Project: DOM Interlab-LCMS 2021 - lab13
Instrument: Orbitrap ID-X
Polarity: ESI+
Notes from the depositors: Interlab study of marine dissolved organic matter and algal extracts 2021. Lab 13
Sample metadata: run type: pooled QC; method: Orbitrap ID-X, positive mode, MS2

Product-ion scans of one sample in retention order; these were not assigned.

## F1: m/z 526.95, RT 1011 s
89.15 = 69%, 91.07 = 11%, 130.21 = 6%, 133.22 = 75%, 134.22 = 5%, 173.55 = 19%, 177.29 = 24%, 221.36 = 4%, 239.39 = 6%, 283.46 = 6%, 327.53 = 100%, 328.53 = 19%, 509.91 = 7%, 526.95 = 21%

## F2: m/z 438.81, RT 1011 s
89.15 = 51%, 133.22 = 47%, 151.25 = 6%, 173.55 = 6%, 177.29 = 11%, 195.32 = 4%, 239.39 = 100%, 240.39 = 9%, 357.50 = 8%, 421.77 = 6%

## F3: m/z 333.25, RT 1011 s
116.99 = 13%, 173.54 = 29%, 197.08 = 39%, 202.09 = 23%, 215.14 = 15%, 220.12 = 45%, 230.11 = 17%, 243.16 = 43%, 269.14 = 24%, 287.17 = 74%, 292.18 = 27%, 310.21 = 100%, 333.25 = 77%, 333.52 = 36%

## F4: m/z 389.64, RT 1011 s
88.04 = 2%, 91.07 = 17%, 137.61 = 2%, 146.85 = 2%, 149.17 = 2%, 173.55 = 4%, 185.07 = 3%, 222.10 = 2%, 239.14 = 2%, 357.87 = 2%, 367.44 = 2%, 389.60 = 2%, 389.61 = 2%, 389.64 = 100%

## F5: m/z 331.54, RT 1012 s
173.54 = 15%, 205.08 = 10%, 223.10 = 6%, 228.11 = 10%, 241.16 = 6%, 269.18 = 4%, 285.17 = 14%, 286.17 = 5%, 290.18 = 5%, 308.20 = 13%, 309.21 = 6%, 331.24 = 10%, 331.50 = 4%, 331.54 = 100%

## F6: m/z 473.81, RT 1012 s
87.13 = 5%, 89.15 = 8%, 91.07 = 7%, 91.85 = 4%, 93.87 = 4%, 96.40 = 4%, 126.24 = 4%, 133.22 = 5%, 173.54 = 14%, 230.66 = 4%, 271.76 = 4%, 469.63 = 4%, 473.72 = 7%, 473.81 = 100%

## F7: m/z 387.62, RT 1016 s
89.15 = 10%, 91.07 = 23%, 93.46 = 6%, 115.75 = 5%, 129.92 = 5%, 133.22 = 9%, 145.47 = 5%, 173.54 = 6%, 173.55 = 15%, 229.34 = 5%, 239.15 = 5%, 387.62 = 100%, 387.65 = 12%, 387.68 = 6%

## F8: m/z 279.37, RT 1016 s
82.28 = 6%, 86.19 = 7%, 91.07 = 20%, 92.99 = 6%, 143.00 = 6%, 156.55 = 6%, 173.54 = 9%, 173.55 = 47%, 180.87 = 6%, 219.27 = 49%, 220.28 = 100%, 228.01 = 6%, 242.77 = 7%, 252.39 = 6%

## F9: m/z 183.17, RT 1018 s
59.99 = 20%, 114.08 = 17%, 119.09 = 43%, 132.11 = 5%, 142.12 = 100%, 155.14 = 19%, 183.17 = 4%, 183.19 = 8%, 183.37 = 5%

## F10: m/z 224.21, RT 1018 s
93.16 = 14%, 114.08 = 100%, 132.10 = 13%, 138.10 = 14%, 142.10 = 51%, 155.14 = 20%, 156.13 = 18%, 160.13 = 18%, 165.22 = 10%, 178.13 = 13%, 179.17 = 11%, 183.17 = 19%, 201.17 = 17%, 224.35 = 25%

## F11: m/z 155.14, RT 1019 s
55.11 = 8%, 73.01 = 10%, 73.15 = 55%, 83.17 = 7%, 111.62 = 12%, 113.13 = 13%, 114.08 = 26%, 114.13 = 31%, 132.11 = 7%, 133.66 = 8%, 134.66 = 29%, 155.14 = 19%, 155.27 = 7%, 155.31 = 100%

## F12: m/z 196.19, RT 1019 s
73.01 = 30%, 91.04 = 17%, 114.08 = 100%, 127.10 = 6%, 132.10 = 18%, 155.14 = 25%

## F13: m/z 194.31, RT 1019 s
58.12 = 22%, 107.16 = 14%, 112.08 = 7%, 135.18 = 90%, 149.21 = 4%, 153.15 = 6%, 173.54 = 5%, 176.25 = 9%, 194.31 = 100%
